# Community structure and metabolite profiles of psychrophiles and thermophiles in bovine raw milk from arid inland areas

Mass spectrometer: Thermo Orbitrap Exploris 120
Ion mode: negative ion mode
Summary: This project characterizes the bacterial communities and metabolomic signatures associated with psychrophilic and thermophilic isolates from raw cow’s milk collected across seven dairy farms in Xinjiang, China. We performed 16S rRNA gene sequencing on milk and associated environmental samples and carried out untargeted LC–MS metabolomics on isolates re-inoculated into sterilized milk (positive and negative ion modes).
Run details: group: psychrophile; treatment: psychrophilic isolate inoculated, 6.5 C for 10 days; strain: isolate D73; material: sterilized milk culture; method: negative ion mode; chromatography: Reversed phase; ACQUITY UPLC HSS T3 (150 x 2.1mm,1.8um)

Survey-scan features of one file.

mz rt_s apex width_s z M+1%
643.198 382 1.8e5 2 1 43
833.217 382 1.1e5 2 - -
763.564 382 5.9e4 4 - -
100.246 382 5.5e4 2 - -
931.546 382 4.9e4 2 - -
613.423 382 4.6e4 4 - -
709.123 382 4.4e4 7 - -
182.989 382 3.7e4 4 - -
697.482 382 7.0e4 19 - -
339.957 382 7.0e4 2 - -
161.936 382 6.1e4 6 - -
239.129 382 5.3e4 21 - -
743.391 382 4.0e4 2 - -
975.135 382 4.0e4 1 - -
202.044 382 3.8e4 3 - -
727.292 382 1.1e5 2 - -
713.157 382 6.9e4 3 - -
890.197 382 6.5e4 5 - -
209.067 382 5.2e4 22 - -
423.234 382 5.2e4 5 - -
494.362 382 5.0e4 3 - -
469.263 382 3.7e4 2 - -
405.268 382 3.7e4 3 - -
329.109 383 6.1e4 14 - -
529.317 383 5.1e4 7 - -
614.395 383 5.0e4 3 - -
174.049 383 4.7e4 3 - -
874.210 383 9.4e4 7 - -
269.249 383 8.5e4 27 - -
517.354 383 6.2e4 1 - -
816.574 383 5.8e4 19 - -
795.178 383 4.4e4 2 - -
921.187 383 4.0e4 2 - -
925.114 383 1.3e5 3 1 45
733.077 383 5.9e4 4 - -
778.393 383 4.4e4 5 - -
141.924 383 4.2e4 4 - -
572.339 383 4.0e4 1 - -
665.103 383 3.8e4 3 - -
327.254 384 6.3e4 15 - -
475.200 384 5.9e4 11 - -
612.116 384 5.8e4 5 - -
528.293 384 4.6e4 3 - -
639.284 384 4.0e4 5 - -
717.527 384 3.7e4 3 - -
870.174 384 1.9e5 3 1 39
777.168 384 9.9e4 3 - -
930.610 384 5.5e4 30 - -
138.890 384 4.4e4 2 - -
579.144 384 4.2e4 3 - -
535.009 384 1.4e5 3 - -
537.006 384 1.2e5 2 - -
669.417 384 1.2e5 2 1 35
843.156 384 9.2e4 2 - -
554.338 384 7.4e4 40 - -
616.142 384 6.6e4 8 - -
956.189 384 5.5e4 2 - -
847.476 384 5.2e4 8 - -
821.632 384 4.6e4 2 - -
447.116 384 4.1e4 2 - -
874.667 384 8.2e4 7 - -
614.305 384 7.3e4 24 - -
391.192 384 5.8e4 1 - -
359.084 384 4.7e4 3 - -
645.117 384 4.5e4 6 - -
455.271 384 4.0e4 4 - -
649.090 385 1.7e5 45 - -
846.679 385 8.6e4 21 - -
833.665 385 8.1e4 35 - -
241.039 385 6.6e4 4 - -
111.020 385 5.8e4 4 - -
824.579 385 5.5e4 7 - -
483.329 385 5.0e4 5 - -
671.083 385 4.9e4 10 - -
699.167 385 4.1e4 1 - -
501.071 385 1.3e5 17 - -
527.318 385 1.0e5 24 - -
957.183 385 5.8e4 3 - -
138.020 385 5.2e4 4 - -
747.567 385 4.8e4 3 - -
423.218 385 1.5e5 8 - -
625.188 385 1.5e5 2 1 44
674.111 385 1.1e5 26 1 55
497.650 385 1.1e5 1 - -
989.127 385 8.5e4 2 - -
467.652 385 7.2e4 1 - -
905.541 385 6.9e4 18 - -
102.932 385 5.4e4 6 - -
244.986 385 5.4e4 2 - -
954.208 385 5.2e4 3 - -
669.085 385 4.8e4 2 - -
934.186 386 1.9e5 2 1 35
153.869 386 1.7e5 37 - -
493.339 386 1.0e5 3 - -
501.641 386 8.3e4 1 - -
743.548 386 8.0e4 11 1 57
409.263 386 7.9e4 2 - -
814.561 386 7.4e4 24 - -
700.495 386 5.7e4 13 - -
101.912 386 5.4e4 1 - -
